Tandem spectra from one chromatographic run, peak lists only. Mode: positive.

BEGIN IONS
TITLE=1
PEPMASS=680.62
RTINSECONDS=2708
147.0653 48
171.1379 735
172.1412 91
199.1692 175
227.2003 201
228.2042 30
255.2316 999
256.2350 181
312.3256 38
END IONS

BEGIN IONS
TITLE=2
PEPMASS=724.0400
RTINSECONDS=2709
157.0667 71
157.1223 362
158.1258 34
159.1378 103
167.0344 108
171.1379 782
172.1408 81
173.1171 57
175.1329 932
176.1360 105
199.1692 662
200.1725 70
227.2005 759
228.2036 111
233.1746 413
234.1780 74
251.1847 34
255.2317 999
256.2351 214
283.2621 125
291.2161 92
307.2626 96
309.2266 33
311.2928 58
341.3046 124
342.3073 60
354.3358 125
359.0277 61
367.2676 68
389.2506 75
413.2655 67
447.2912 79
505.3317 72
563.3741 98
621.4173 69
679.4577 97
END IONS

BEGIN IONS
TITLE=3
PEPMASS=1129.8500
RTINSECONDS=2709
240.0803 124
254.0961 104
256.0755 34
266.0953 36
268.1121 112
280.1093 34
282.1280 63
285.2778 31
296.1431 42
334.1577 42
336.1732 183
337.1779 70
338.1898 771
339.1952 371
340.2019 78
341.3045 999
342.3079 276
343.3115 44
356.2143 39
357.2081 722
358.2114 170
370.1799 78
375.2190 177
376.2208 41
386.2481 59
412.2271 53
413.2318 110
413.2702 77
413.7369 32
430.2380 151
431.2430 92
447.1483 37
623.4685 53
679.4985 37
696.4946 34
END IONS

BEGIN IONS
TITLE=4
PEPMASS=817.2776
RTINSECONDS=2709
175.1329 671
176.1362 78
184.0733 75
191.9826 119
219.1745 163
227.2004 152
233.1744 350
267.2687 78
284.2944 80
285.0093 85
285.2757 58
291.2162 89
299.0617 150
307.2630 231
338.2003 249
339.2007 128
341.2419 124
341.3045 999
342.3083 265
355.0700 61
356.2112 811
357.2107 476
358.2116 64
359.0278 98
374.2225 247
375.2226 130
412.2371 100
430.2481 140
431.2465 109
505.3364 64
563.3761 72
621.4161 77
679.4575 80
737.5037 116
738.5049 55
795.5458 80
END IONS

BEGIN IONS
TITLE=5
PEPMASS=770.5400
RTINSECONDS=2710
167.0338 79
171.0053 37
175.1324 32
189.0159 42
240.0799 37
254.0961 30
268.1121 30
301.1407 236
302.1442 30
336.1727 46
338.1901 105
339.1953 72
341.3048 178
342.3072 48
357.2080 178
358.2108 39
375.2186 61
413.2661 999
414.2697 193
END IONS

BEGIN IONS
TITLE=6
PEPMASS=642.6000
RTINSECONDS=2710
175.1329 82
233.1746 38
284.2945 999
285.2978 212
520.3000 71
521.3036 43
END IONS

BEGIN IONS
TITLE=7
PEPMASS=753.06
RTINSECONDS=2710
157.1222 69
175.1329 197
227.2005 46
233.1745 108
281.1723 31
341.2367 64
341.3045 110
342.3073 39
393.2971 999
394.3006 297
395.3051 47
397.2617 36
END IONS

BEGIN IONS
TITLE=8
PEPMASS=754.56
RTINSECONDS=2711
157.1224 272
159.1381 71
175.1329 861
176.1362 107
217.9979 48
227.2004 129
233.1747 451
234.1778 61
291.2163 112
307.2637 115
323.2257 67
341.2368 241
341.3032 223
342.2392 57
342.3076 58
346.0456 90
357.2081 49
359.2458 63
367.2682 49
383.2040 74
389.2489 52
393.2972 999
394.3006 977
395.3056 152
397.2607 113
447.2942 70
458.1700 136
505.3335 68
563.3762 71
570.2947 143
571.2974 58
621.4202 68
675.4146 60
679.4581 56
682.4180 70
737.4982 55
END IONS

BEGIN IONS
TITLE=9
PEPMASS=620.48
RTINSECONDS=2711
175.1329 63
199.1692 893
200.1725 139
227.2004 999
228.2037 178
312.3256 34
END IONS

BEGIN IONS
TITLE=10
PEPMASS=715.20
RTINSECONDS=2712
249.2574 31
267.2678 120
285.2782 110
341.3044 999
END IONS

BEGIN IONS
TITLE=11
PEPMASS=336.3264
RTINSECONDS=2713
55.0551 267
57.0707 300
67.0550 428
69.0706 878
71.0863 237
72.0451 111
74.0971 235
79.0549 92
81.0705 853
83.0861 753
85.1019 109
91.0547 88
93.0704 201
95.0860 999
97.0654 154
97.1017 563
100.0761 570
105.0703 87
107.0859 213
109.1015 662
111.0807 104
111.1171 203
114.0915 145
119.0858 111
121.1015 298
123.1170 318
125.0965 88
128.1073 93
133.1013 161
135.1169 269
137.1325 123
142.1226 141
147.1169 137
149.1324 168
161.1322 118
319.2989 97
END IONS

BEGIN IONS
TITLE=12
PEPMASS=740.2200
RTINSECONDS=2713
157.1222 37
175.1330 108
233.1745 61
341.3038 34
381.2971 999
382.3004 298
383.3041 41
END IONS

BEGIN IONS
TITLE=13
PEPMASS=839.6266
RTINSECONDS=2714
116.0790 51
117.0913 999
118.0947 70
121.1013 46
123.1169 49
133.0861 133
135.1170 43
149.0234 477
157.1224 333
159.1378 79
167.0340 63
175.1329 620
176.1363 62
184.0735 48
197.1535 76
213.9653 48
227.2004 106
233.1746 247
255.2317 150
291.2173 44
299.0617 76
307.2632 101
309.2291 39
311.2947 48
341.3050 176
342.3087 44
359.0283 68
367.2689 43
389.2498 41
447.2889 46
505.3351 52
563.3755 55
621.4193 45
679.4611 69
737.4994 63
795.5467 54
END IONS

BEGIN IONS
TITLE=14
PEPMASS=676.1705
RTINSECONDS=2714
149.0234 986
149.1327 39
150.0268 125
157.1224 418
158.1257 41
159.1381 84
161.1325 37
167.0341 84
173.1174 59
173.1326 162
175.1329 999
176.1365 108
184.0733 44
191.1431 69
215.1638 44
227.2006 154
228.2038 70
233.1746 452
234.1783 64
251.1837 49
259.2426 40
284.2942 50
291.2151 84
299.0610 79
307.2632 142
309.2270 62
341.3050 260
342.3079 70
359.0273 41
367.2687 45
389.2510 53
447.2898 57
501.1575 37
505.3368 68
563.3743 77
621.4210 69
END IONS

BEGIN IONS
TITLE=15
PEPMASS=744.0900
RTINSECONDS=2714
157.1223 75
163.9873 65
175.1330 233
175.1481 48
233.1748 124
238.0242 354
241.0215 82
267.2679 110
285.2784 62
338.1969 190
339.1995 96
341.3047 821
342.3082 192
355.0705 36
356.2114 500
357.2097 307
358.2122 62
359.0280 60
361.2811 39
374.2227 139
375.2205 89
381.2963 37
382.3001 59
383.3042 37
401.2859 36
412.2372 111
413.2334 73
415.2346 74
430.2482 999
431.2491 437
432.2516 77
433.2456 250
434.2471 52
486.2751 152
487.2745 53
489.2713 64
END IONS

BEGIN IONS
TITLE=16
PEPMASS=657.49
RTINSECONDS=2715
149.0233 86
157.1224 234
159.1379 64
173.1175 30
175.1329 563
176.1366 65
227.2003 168
233.1746 273
234.1781 36
251.1842 31
291.2166 57
298.3102 999
299.3133 233
300.3162 31
307.2627 63
309.2276 35
309.2782 52
341.3046 80
367.2686 41
389.2494 30
447.2942 36
563.3773 50
621.4224 44
END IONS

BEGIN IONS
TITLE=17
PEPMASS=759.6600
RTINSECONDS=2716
157.1224 191
167.0338 72
175.1330 729
176.1363 81
184.0733 102
227.2000 125
233.1746 422
234.1786 51
241.1796 205
250.0027 70
251.1841 48
259.1899 125
267.2675 81
268.0129 71
271.0107 127
291.2155 85
293.9924 252
299.0617 74
307.2614 99
312.0039 118
338.1991 360
339.2014 172
341.3047 549
342.3087 136
356.2115 999
357.2113 418
358.2136 69
359.0266 48
374.2225 323
375.2233 135
401.2828 168
412.2375 482
413.2395 188
415.2357 58
430.2440 58
505.2241 64
END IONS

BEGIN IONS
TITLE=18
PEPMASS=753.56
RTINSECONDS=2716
157.1224 144
159.1379 33
175.1329 444
176.1362 44
199.1689 31
227.2005 565
228.2039 77
233.1746 247
234.1775 34
281.1721 36
291.2159 49
307.2639 39
323.2244 33
341.2364 181
341.3043 141
342.2416 34
342.3064 38
359.2459 47
389.2492 38
393.2972 999
394.3005 314
395.3067 60
397.2605 76
398.2643 32
447.2927 47
505.3332 50
563.3773 51
621.4164 57
675.4141 42
679.4565 51
737.5037 59
END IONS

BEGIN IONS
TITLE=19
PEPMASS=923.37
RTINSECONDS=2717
195.0838 177
238.0243 149
239.0219 41
241.0214 65
267.2680 129
285.2786 53
302.1330 71
338.1959 144
339.1980 152
341.3047 999
342.3080 219
343.1715 45
356.2121 228
357.2103 443
358.1951 278
359.2012 78
374.1552 61
374.2232 44
375.2202 85
386.2265 62
389.1598 96
390.1652 48
412.2377 96
413.2353 185
414.2378 49
415.2352 96
430.2493 457
431.2483 495
432.2509 117
433.2458 226
434.2485 36
462.1890 50
486.2747 131
487.2736 107
489.2718 92
507.2825 44
END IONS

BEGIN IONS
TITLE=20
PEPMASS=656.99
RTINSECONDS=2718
147.1018 34
149.0235 119
157.1224 215
159.1381 51
175.1329 579
176.1366 59
227.2005 207
228.2041 32
233.1746 291
234.1779 37
251.1856 40
291.2155 55
298.3103 999
299.0618 33
299.3135 237
307.2629 58
309.2274 39
309.2788 36
341.3047 130
367.2685 36
389.2497 34
447.2927 46
505.3346 51
563.3733 60
621.4175 47
END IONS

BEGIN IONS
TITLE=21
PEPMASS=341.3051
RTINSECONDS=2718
55.0551 61
57.0344 290
57.0708 999
67.0550 121
69.0707 194
71.0863 796
81.0706 289
83.0862 202
85.1018 609
89.0604 42
95.0861 433
97.1017 175
103.0755 31
109.1016 220
123.1171 105
341.3050 149
END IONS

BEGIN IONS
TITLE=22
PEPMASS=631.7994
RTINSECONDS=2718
133.0863 102
135.1166 46
144.1745 123
149.0234 459
157.1222 416
159.1377 93
175.1329 999
176.1363 82
215.1634 44
219.2097 49
223.0650 35
225.0418 48
227.2001 210
228.2039 113
233.1745 402
234.1779 57
242.2834 48
251.1855 63
285.0096 124
286.0097 73
287.0068 67
291.2159 92
299.0616 94
300.0625 49
301.0589 68
307.2626 193
309.2775 52
341.3038 194
342.3071 65
355.0695 68
356.0730 104
357.0682 121
359.0284 55
361.0258 61
367.2682 47
621.4142 56
END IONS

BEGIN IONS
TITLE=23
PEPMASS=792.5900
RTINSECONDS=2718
167.0340 235
173.1172 52
175.1330 999
176.1365 83
184.0734 266
197.1537 165
227.2004 194
233.1745 478
234.1774 72
251.1845 51
255.2319 270
291.2157 84
299.0621 117
307.2625 255
309.2793 101
311.2938 293
323.2578 56
341.3044 376
342.3080 65
355.0692 55
356.2115 71
357.2080 75
359.0285 102
363.9406 82
367.2690 72
436.1772 49
447.2910 56
493.2716 87
505.3336 60
521.4561 52
563.3758 64
600.5527 53
679.4615 58
732.6324 91
737.5005 69
776.6624 176
END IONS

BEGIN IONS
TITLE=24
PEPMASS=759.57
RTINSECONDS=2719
157.1223 209
159.1379 63
167.0338 85
175.1329 727
176.1361 76
184.0735 108
227.2005 196
233.1747 382
234.1781 61
241.1796 156
250.0038 60
259.1898 110
267.2680 61
268.0133 71
271.0110 100
291.2166 95
293.9929 187
294.9908 59
299.0619 65
307.2630 97
312.0033 112
338.1993 372
339.1992 146
341.3047 713
342.3077 161
356.2113 999
357.2105 559
358.2142 66
374.2220 271
375.2200 154
401.2836 164
412.2375 524
413.2384 209
505.2255 89
629.5321 73
679.4567 59
END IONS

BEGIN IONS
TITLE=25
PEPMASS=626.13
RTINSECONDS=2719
133.0861 132
137.1064 38
149.0234 605
150.0269 55
157.1224 385
159.1380 96
167.0341 80
167.0556 39
173.1174 49
175.1329 999
176.1364 93
219.1021 40
223.0635 173
225.0429 114
227.2005 975
233.1746 422
234.1778 55
251.1849 53
270.2792 109
270.3148 51
283.2631 71
285.0094 336
291.2159 92
298.3100 53
299.0615 245
307.2631 92
309.2266 58
309.2780 85
341.3046 166
355.0697 457
359.0282 211
367.2695 55
447.2924 43
505.3334 50
563.3768 54
621.4175 59
END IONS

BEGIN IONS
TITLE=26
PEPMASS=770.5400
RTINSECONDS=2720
167.0337 71
175.1329 57
189.0155 42
226.0651 33
227.2006 33
233.1743 36
240.0809 33
301.1407 249
302.1436 31
336.1734 38
338.1899 105
339.1958 68
341.3047 204
342.3084 61
357.2083 179
358.2122 37
375.2197 41
413.2661 999
414.2692 206
END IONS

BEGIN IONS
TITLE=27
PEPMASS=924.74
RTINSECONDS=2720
193.0683 92
195.0839 437
196.0873 68
238.0244 245
241.0215 145
267.2681 119
302.1334 144
338.1989 188
339.1991 139
341.3049 999
342.3083 259
343.1707 121
356.2125 359
357.2127 366
358.1952 591
359.2007 193
371.2043 67
374.1536 75
374.2219 67
375.2195 68
386.2267 127
389.1601 166
390.1656 105
412.2379 107
413.2361 107
415.2356 173
430.2467 644
431.2517 435
432.2557 105
433.2459 454
434.2487 123
435.2416 179
462.1889 68
486.2745 122
487.2754 67
489.2720 128
END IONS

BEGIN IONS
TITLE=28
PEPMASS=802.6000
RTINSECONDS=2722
167.0339 94
168.0374 33
171.0048 37
175.1328 33
189.0156 44
301.1407 303
341.2362 46
341.3034 37
357.2082 96
413.2657 999
414.2693 208
END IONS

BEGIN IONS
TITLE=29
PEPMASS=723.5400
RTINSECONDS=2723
157.0666 59
157.1224 361
159.1379 97
171.1379 504
173.1171 64
175.1329 999
176.1357 130
199.1693 532
200.1724 34
213.1852 120
227.2004 810
228.2039 107
233.1744 455
234.1785 88
255.2316 617
256.2343 79
283.2632 188
299.0611 62
307.2621 142
309.2268 65
341.3047 205
342.3082 91
343.3103 61
359.0277 58
365.3227 36
367.2690 70
389.2508 33
413.2651 57
447.2906 35
505.3320 60
563.3735 72
621.4139 56
679.4595 56
END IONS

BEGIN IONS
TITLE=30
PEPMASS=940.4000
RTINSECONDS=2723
195.0838 348
233.0315 52
271.0109 117
293.9925 64
302.1330 152
312.0032 64
330.1637 49
333.0977 79
338.1990 175
339.1995 78
341.3047 333
342.3078 78
343.1708 79
356.2122 390
357.1863 81
357.2110 145
358.1951 667
359.2000 175
371.2040 51
374.1533 207
374.2213 88
375.1555 50
375.2209 47
386.2268 163
389.1600 256
390.1652 119
412.2376 293
413.2383 122
415.2354 102
418.1953 50
430.2166 999
431.2197 267
432.2164 51
462.1886 170
463.1923 51
537.2724 55
END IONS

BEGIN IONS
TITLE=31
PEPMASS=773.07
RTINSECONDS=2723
175.1329 97
189.0158 53
233.1751 61
301.1406 261
302.1443 62
338.1893 54
339.1940 39
341.3054 87
342.3073 35
357.2087 103
358.2105 38
413.2659 999
414.2694 333
415.2737 43
END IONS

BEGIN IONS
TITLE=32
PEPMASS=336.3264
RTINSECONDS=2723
55.0550 288
57.0707 289
67.0549 406
69.0706 853
71.0863 177
74.0970 175
81.0705 946
83.0861 802
85.1018 119
86.0606 86
93.0703 192
95.0860 999
97.0652 117
97.1016 579
100.0761 421
105.0702 81
107.0859 230
109.1015 654
111.0809 112
111.1171 221
114.0916 158
119.0858 155
121.1014 325
123.1169 338
125.0962 80
128.1071 87
133.1012 185
135.1169 243
137.1325 139
142.1225 88
147.1169 124
149.1325 178
151.1482 90
161.1319 102
163.1479 86
319.2986 120
END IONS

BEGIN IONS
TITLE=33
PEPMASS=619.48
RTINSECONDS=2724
130.1592 48
157.1225 31
171.1379 169
175.1329 56
199.1692 901
200.1726 120
227.2004 999
228.2038 158
255.2316 219
256.2354 41
END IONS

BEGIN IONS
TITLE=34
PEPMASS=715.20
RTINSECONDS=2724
249.2575 38
267.2679 125
285.2784 111
341.3047 999
END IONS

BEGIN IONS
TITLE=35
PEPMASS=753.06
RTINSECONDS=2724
157.1223 95
175.1329 263
227.2004 999
228.2037 40
233.1745 136
291.2163 36
341.2362 103
341.3037 74
359.2461 34
393.2971 469
394.2997 137
397.2608 49
END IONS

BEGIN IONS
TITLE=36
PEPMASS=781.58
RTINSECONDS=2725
167.0337 132
175.1331 116
213.1848 94
227.2004 239
228.2039 31
233.1740 48
281.1717 40
301.1405 128
341.3041 48
361.1917 78
393.2970 999
413.2658 505
END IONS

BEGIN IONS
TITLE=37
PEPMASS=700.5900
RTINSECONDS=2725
149.0233 999
150.0266 82
167.0339 94
175.1329 70
223.0635 48
225.0426 39
233.1746 41
285.0094 128
285.2787 31
299.0614 102
312.3258 112
341.3047 390
342.3076 119
355.0696 154
359.0282 150
END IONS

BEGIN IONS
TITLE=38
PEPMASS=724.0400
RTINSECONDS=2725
157.1224 382
159.1382 104
167.0338 150
171.1379 420
173.1174 64
175.1329 999
176.1363 113
199.1692 538
200.1724 58
213.1845 114
227.2005 827
228.2040 130
233.1747 483
234.1776 71
251.1852 55
255.2316 538
256.2347 78
283.2631 147
291.2141 117
299.0616 62
307.2630 165
309.2267 73
338.3407 77
341.3045 162
342.3087 60
343.3094 52
359.0287 66
365.3235 72
367.2677 62
389.2504 57
413.2670 102
447.2910 76
505.3332 75
563.3787 84
621.4161 77
679.4608 88
END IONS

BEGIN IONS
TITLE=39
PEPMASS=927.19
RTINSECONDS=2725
227.2003 866
228.2031 33
239.0211 81
241.0207 103
243.0160 45
267.2672 133
285.2776 38
338.1894 42
339.1960 174
340.2009 41
341.1958 35
341.3046 999
342.3081 377
343.3102 103
357.2079 517
358.2121 244
359.2123 43
375.2179 138
376.2236 44
413.2366 206
414.2350 86
415.2347 92
417.2333 44
421.2336 36
431.2455 448
432.2482 219
433.2460 357
434.2486 84
435.2436 152
436.2442 42
487.2722 75
489.2715 125
491.2656 44
507.2792 42
END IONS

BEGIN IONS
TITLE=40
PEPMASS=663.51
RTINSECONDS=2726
157.1222 42
171.1379 713
172.1412 78
175.1328 104
199.1692 76
227.2003 89
233.1744 53
255.2316 999
256.2349 178
END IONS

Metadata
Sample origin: Theonella swinhoei
Instrument: Q Exactive
Preparation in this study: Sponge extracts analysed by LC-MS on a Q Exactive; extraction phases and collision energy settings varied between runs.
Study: Theonella swinhoei (white chemotype)
